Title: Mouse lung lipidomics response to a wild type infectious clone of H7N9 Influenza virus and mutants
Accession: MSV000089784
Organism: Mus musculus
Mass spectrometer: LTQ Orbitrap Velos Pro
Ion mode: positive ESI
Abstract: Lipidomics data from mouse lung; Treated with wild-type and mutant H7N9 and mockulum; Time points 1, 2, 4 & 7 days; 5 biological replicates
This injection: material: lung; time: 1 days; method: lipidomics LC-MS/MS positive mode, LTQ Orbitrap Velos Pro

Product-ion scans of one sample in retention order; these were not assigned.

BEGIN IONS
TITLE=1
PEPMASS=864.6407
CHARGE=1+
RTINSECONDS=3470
183.947 100
184.798 4
679.585 18
681.580 3
760.628 5
777.643 3
782.621 13
783.759 3
801.761 3
804.809 5
805.673 8
846.779 5
847.676 2
END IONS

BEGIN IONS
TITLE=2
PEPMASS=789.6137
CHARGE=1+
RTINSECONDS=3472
184.015 100
185.016 13
186.023 3
729.605 2
745.587 6
746.601 6
END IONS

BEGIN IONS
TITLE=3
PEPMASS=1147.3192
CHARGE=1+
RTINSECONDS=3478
265.067 3
267.052 4
268.051 3
281.070 8
282.207 5
325.038 5
341.017 11
342.107 6
355.181 32
356.208 16
371.202 5
372.237 4
429.144 35
430.177 20
445.149 7
446.116 9
503.206 10
504.229 11
651.169 3
652.315 2
1095.709 3
1110.132 2
1111.572 33
1112.397 100
END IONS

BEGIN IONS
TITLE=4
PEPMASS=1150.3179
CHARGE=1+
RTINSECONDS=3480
268.060 2
281.099 6
282.083 3
283.084 4
326.813 2
341.047 2
342.109 4
343.070 4
344.094 2
355.057 13
356.048 11
357.154 6
373.148 4
429.165 7
430.185 20
431.105 19
432.179 10
433.147 3
446.060 4
505.208 10
506.223 3
507.179 3
577.215 3
579.082 3
1099.253 5
1114.405 21
1115.308 100
END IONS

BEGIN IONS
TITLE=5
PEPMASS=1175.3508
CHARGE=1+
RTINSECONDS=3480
251.007 9
267.030 18
281.037 34
282.049 13
282.998 19
324.983 9
326.867 8
341.088 35
342.088 10
343.025 13
355.107 67
356.133 36
357.084 49
371.136 32
372.066 15
373.203 14
429.162 56
430.134 61
431.074 59
445.207 20
446.249 17
447.050 11
502.976 23
504.155 19
505.141 38
595.260 7
650.069 7
652.209 10
722.563 6
741.572 7
801.132 9
875.295 12
891.268 9
1093.890 12
1113.242 100
1113.907 12
END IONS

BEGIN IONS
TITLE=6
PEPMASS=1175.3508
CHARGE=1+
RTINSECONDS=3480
249.944 8
251.730 4
262.271 4
266.990 8
268.035 3
281.111 30
282.205 15
295.073 3
325.047 14
341.085 27
342.107 8
355.078 86
356.107 38
356.948 4
359.149 4
360.009 4
371.080 12
372.180 11
415.158 5
429.087 100
430.125 62
431.071 4
445.215 21
446.116 23
503.195 21
504.196 26
519.209 3
520.184 7
578.219 10
652.245 12
721.224 5
858.384 3
1021.922 3
1096.151 4
1111.294 15
1112.414 33
END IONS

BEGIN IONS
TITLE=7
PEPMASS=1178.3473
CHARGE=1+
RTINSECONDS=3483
253.076 5
268.260 5
269.008 6
281.304 9
282.130 4
283.097 14
301.101 5
325.103 15
329.029 4
331.289 6
341.017 24
342.081 15
343.105 6
345.085 6
355.121 42
356.203 14
357.165 35
358.147 6
371.204 14
373.172 8
374.153 8
429.186 44
430.164 38
431.231 100
432.215 26
433.227 6
445.253 6
446.246 6
447.273 8
505.240 6
506.255 9
816.377 7
892.612 5
1113.223 5
1114.716 17
1115.461 31
END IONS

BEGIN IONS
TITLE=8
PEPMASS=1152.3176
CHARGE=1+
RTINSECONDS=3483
267.053 5
281.193 4
283.107 6
342.089 4
343.052 10
355.095 5
356.029 3
357.019 15
358.197 6
359.074 7
373.167 5
429.102 6
430.147 13
431.163 16
432.187 14
433.232 10
448.251 4
505.077 4
506.273 9
1098.720 5
1116.134 13
1117.290 100
END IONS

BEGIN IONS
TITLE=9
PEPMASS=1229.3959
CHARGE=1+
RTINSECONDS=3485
550.573 57
551.559 10
735.463 17
764.679 22
844.207 100
926.641 27
972.114 14
975.213 38
1144.071 25
1157.475 25
1178.951 21
END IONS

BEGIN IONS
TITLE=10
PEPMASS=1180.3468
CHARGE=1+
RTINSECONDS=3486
251.175 26
266.055 23
267.098 27
283.045 25
326.108 25
341.121 24
342.114 35
343.139 37
355.145 81
356.106 55
357.147 86
358.172 22
359.140 27
372.197 100
373.137 28
374.139 69
375.022 36
429.036 78
430.097 73
431.151 94
432.156 97
433.180 74
435.282 22
445.275 42
505.062 23
579.271 38
700.772 24
813.933 22
878.304 32
882.942 22
957.426 26
963.614 26
1115.964 41
1117.359 95
1162.910 30
1170.641 71
END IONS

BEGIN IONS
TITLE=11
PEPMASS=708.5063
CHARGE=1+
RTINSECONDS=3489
184.072 12
185.076 3
439.200 5
495.263 69
551.325 100
607.388 57
663.450 11
END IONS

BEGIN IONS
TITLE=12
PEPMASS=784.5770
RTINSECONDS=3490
184.026 3
309.288 3
601.614 15
603.697 2
643.676 3
724.892 14
725.598 100
726.662 2
END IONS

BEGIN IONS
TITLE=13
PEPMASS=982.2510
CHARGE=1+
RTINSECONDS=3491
249.000 7
265.038 8
267.029 41
281.031 70
282.014 14
297.096 10
324.960 15
340.955 41
355.042 100
357.003 17
371.128 94
375.158 43
376.127 9
420.297 7
429.149 52
445.093 81
503.269 19
504.064 10
505.172 22
519.193 14
520.344 8
582.487 7
587.796 9
740.865 9
741.785 13
742.582 8
837.442 11
897.652 7
900.647 13
907.312 9
921.625 12
923.678 7
934.736 8
937.921 15
963.923 44
964.824 44
END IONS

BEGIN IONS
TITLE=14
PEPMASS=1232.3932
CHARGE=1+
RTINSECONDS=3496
343.161 19
507.576 22
600.467 18
624.499 37
723.508 19
747.712 18
784.670 14
785.621 15
801.292 8
804.122 13
822.663 30
834.587 40
845.773 39
885.859 36
938.896 23
940.895 25
948.898 15
1030.188 33
1074.163 18
1151.230 11
1170.460 17
1172.905 22
1175.136 26
1196.880 32
1202.448 20
1214.189 100
END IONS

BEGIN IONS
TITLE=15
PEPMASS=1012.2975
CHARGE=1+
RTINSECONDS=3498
267.029 7
281.104 33
325.035 4
341.111 9
355.074 55
371.148 14
415.239 4
429.177 100
443.509 3
445.199 9
491.250 3
503.174 66
519.239 4
592.132 3
651.405 5
725.242 5
741.774 2
761.797 2
763.858 2
802.860 3
854.873 4
871.990 3
900.618 6
925.051 4
951.940 2
954.803 2
955.662 3
956.654 12
962.219 31
963.326 84
968.127 2
969.118 3
977.303 35
978.068 4
994.051 9
995.042 4
END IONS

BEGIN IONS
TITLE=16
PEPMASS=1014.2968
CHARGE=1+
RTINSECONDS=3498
250.894 3
268.919 3
281.006 24
282.049 6
341.006 8
342.071 5
343.218 6
355.022 15
356.106 16
357.174 10
371.327 7
373.357 4
403.207 3
415.428 4
429.089 24
430.156 21
431.176 22
445.288 5
446.224 3
447.228 8
503.269 22
504.207 20
505.194 36
505.953 4
521.179 5
595.229 3
770.743 3
783.997 5
811.662 3
949.207 12
950.258 5
964.465 28
965.375 100
979.171 38
996.079 4
996.905 4
END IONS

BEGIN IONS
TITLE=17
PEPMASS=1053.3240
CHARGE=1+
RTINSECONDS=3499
369.422 18
376.276 22
385.229 20
414.186 23
426.240 17
427.460 39
431.328 16
570.937 14
573.029 22
594.383 17
611.780 15
633.413 21
634.887 24
674.724 18
697.389 19
742.612 13
757.754 18
771.630 70
786.122 22
799.848 13
834.808 27
844.284 14
846.273 28
885.002 25
941.333 18
955.828 14
979.130 19
989.842 15
1005.261 12
1007.968 15
1012.100 16
1017.005 13
1017.985 13
1035.403 100
1036.226 54
1037.214 29
END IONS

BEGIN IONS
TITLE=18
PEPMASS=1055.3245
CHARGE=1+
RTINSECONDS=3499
313.280 11
355.219 9
395.372 8
415.227 8
429.215 10
433.252 100
434.044 7
487.296 6
504.331 8
505.284 26
551.754 6
609.310 6
623.688 17
645.588 46
676.509 6
743.428 13
745.871 11
747.677 10
757.855 6
771.721 7
784.015 8
828.695 8
843.911 7
856.873 7
858.022 10
861.882 8
871.799 8
872.606 9
885.023 8
924.120 7
965.475 14
995.910 14
1000.792 13
1022.294 8
1037.009 30
1038.167 21
END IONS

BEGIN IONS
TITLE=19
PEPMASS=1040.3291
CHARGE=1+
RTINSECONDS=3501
265.229 8
267.068 12
281.119 92
282.052 32
324.909 12
341.081 26
342.133 20
355.121 63
356.081 40
357.335 6
358.958 5
360.141 8
369.216 9
371.215 17
372.133 23
429.135 100
430.097 91
445.134 11
445.847 7
460.796 5
503.284 54
504.157 98
594.181 8
726.342 7
741.028 14
749.880 6
755.642 6
756.507 8
869.907 5
963.664 17
964.376 49
977.311 10
978.384 61
981.267 9
982.895 9
1023.281 30
END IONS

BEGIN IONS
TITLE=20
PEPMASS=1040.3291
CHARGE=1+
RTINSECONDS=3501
221.083 3
222.910 5
265.034 4
267.022 17
281.075 49
294.861 2
298.957 4
325.243 4
341.115 42
342.346 2
355.091 69
371.149 28
415.092 8
427.692 4
429.102 100
429.774 9
445.172 23
445.952 3
503.200 89
519.213 6
577.162 7
651.108 4
667.325 3
681.315 5
725.182 4
770.846 3
810.892 2
825.740 2
846.626 2
950.636 2
962.356 4
963.362 46
977.281 25
978.438 4
1022.049 5
END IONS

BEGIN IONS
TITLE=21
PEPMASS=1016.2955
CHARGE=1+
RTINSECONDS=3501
281.045 9
282.045 8
283.058 15
284.104 8
327.051 6
341.186 16
342.109 11
343.098 8
355.197 21
356.095 12
357.252 22
358.140 11
371.069 11
429.261 31
430.165 15
431.170 58
432.968 7
445.178 5
449.180 7
503.425 8
504.162 14
505.256 13
506.149 16
522.260 6
545.435 7
551.631 6
624.380 5
727.035 5
742.960 6
745.308 7
812.646 6
846.801 6
965.428 9
966.486 38
967.317 100
981.320 36
END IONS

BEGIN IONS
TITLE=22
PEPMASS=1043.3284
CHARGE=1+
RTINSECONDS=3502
251.055 10
266.997 15
268.966 8
281.035 45
282.143 28
283.210 19
284.178 9
341.052 30
342.193 15
343.081 7
344.058 9
355.156 56
356.117 37
357.107 28
358.084 16
371.105 25
372.218 7
373.199 14
429.198 44
430.181 60
431.184 50
432.149 43
445.072 25
446.169 7
447.147 8
503.125 50
504.154 74
505.151 41
506.182 47
756.346 10
961.924 7
966.196 100
979.429 16
980.377 52
1026.025 15
1027.061 7
END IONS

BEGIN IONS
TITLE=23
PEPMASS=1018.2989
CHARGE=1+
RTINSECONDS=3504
969.116 100
END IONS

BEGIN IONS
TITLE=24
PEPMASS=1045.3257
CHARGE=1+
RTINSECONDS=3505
266.019 17
281.041 66
283.071 63
341.045 35
342.085 24
343.980 21
355.104 80
356.060 75
357.105 29
372.241 17
429.109 39
430.223 23
431.168 54
432.082 26
433.319 43
444.837 22
459.714 16
504.135 31
505.207 100
506.086 32
507.163 30
508.166 50
538.054 18
654.105 20
654.857 16
684.248 14
746.281 19
802.813 16
859.015 17
921.991 16
967.705 69
968.445 31
982.265 33
985.875 14
1011.881 32
1026.999 26
END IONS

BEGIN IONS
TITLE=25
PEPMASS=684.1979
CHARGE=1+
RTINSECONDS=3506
147.065 3
149.044 32
167.054 7
207.031 3
221.083 37
223.062 6
225.042 29
239.093 19
266.997 4
281.050 13
285.008 23
295.101 3
299.060 17
324.985 3
341.016 66
342.996 2
355.068 62
359.027 100
400.983 11
415.034 3
418.993 7
429.086 37
475.001 6
END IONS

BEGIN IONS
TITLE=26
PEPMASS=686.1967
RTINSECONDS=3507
149.044 43
167.055 9
221.083 58
222.084 14
223.078 19
225.042 37
226.042 10
227.037 13
239.093 26
240.095 7
241.090 8
281.050 15
282.050 8
283.046 7
285.008 18
286.008 7
287.005 10
299.060 20
300.061 7
301.057 12
341.016 59
342.017 31
343.014 63
355.068 70
356.069 38
357.066 74
359.027 88
360.027 50
361.024 100
400.983 6
402.981 14
420.991 8
429.086 47
430.087 35
431.085 92
476.999 11
END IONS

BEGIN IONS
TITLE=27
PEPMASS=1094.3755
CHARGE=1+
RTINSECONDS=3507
235.178 15
312.085 73
345.330 26
429.028 38
456.241 25
477.238 26
489.580 21
509.483 17
545.410 9
551.194 40
643.737 21
649.786 50
671.507 18
680.804 13
693.345 16
743.671 9
785.778 31
790.357 25
811.701 11
824.511 24
847.398 27
865.798 14
869.868 17
897.632 40
903.556 22
959.230 48
972.322 13
978.195 38
993.155 15
1019.017 33
1021.913 53
1035.812 31
1036.638 14
1060.116 44
1061.883 14
1077.728 100
END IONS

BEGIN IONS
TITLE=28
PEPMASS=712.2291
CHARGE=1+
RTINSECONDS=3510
101.025 5
127.880 6
152.888 6
155.866 6
224.270 6
250.220 6
260.089 7
266.283 100
294.313 20
299.062 9
306.785 5
306.802 5
324.686 5
341.015 10
359.029 14
539.347 6
553.846 6
690.474 7
END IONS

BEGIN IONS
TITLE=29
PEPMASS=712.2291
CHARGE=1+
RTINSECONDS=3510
266.277 100
267.127 13
281.128 7
295.204 5
297.059 6
311.388 12
341.239 6
355.134 10
361.208 6
367.400 13
429.210 66
430.179 6
439.523 18
443.333 6
445.252 13
453.399 11
456.485 7
470.407 5
503.262 18
558.608 8
565.625 17
587.649 28
588.642 9
589.625 5
593.029 68
603.040 6
613.663 20
651.929 7
653.738 7
656.672 8
666.659 50
667.540 57
669.561 20
693.775 9
694.584 43
695.637 15
END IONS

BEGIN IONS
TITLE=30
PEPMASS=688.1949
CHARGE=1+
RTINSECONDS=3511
149.044 41
150.044 12
151.041 19
167.054 9
221.083 32
222.083 15
223.079 24
225.042 29
226.042 14
227.038 26
239.094 15
241.090 15
283.047 10
285.009 14
286.009 10
287.005 18
299.060 9
301.058 16
341.016 23
342.017 23
343.014 68
344.014 24
345.012 22
355.067 17
356.069 20
357.066 59
358.066 27
359.030 37
360.027 40
361.025 100
362.024 43
363.022 37
402.981 9
431.085 24
432.084 15
433.083 24
END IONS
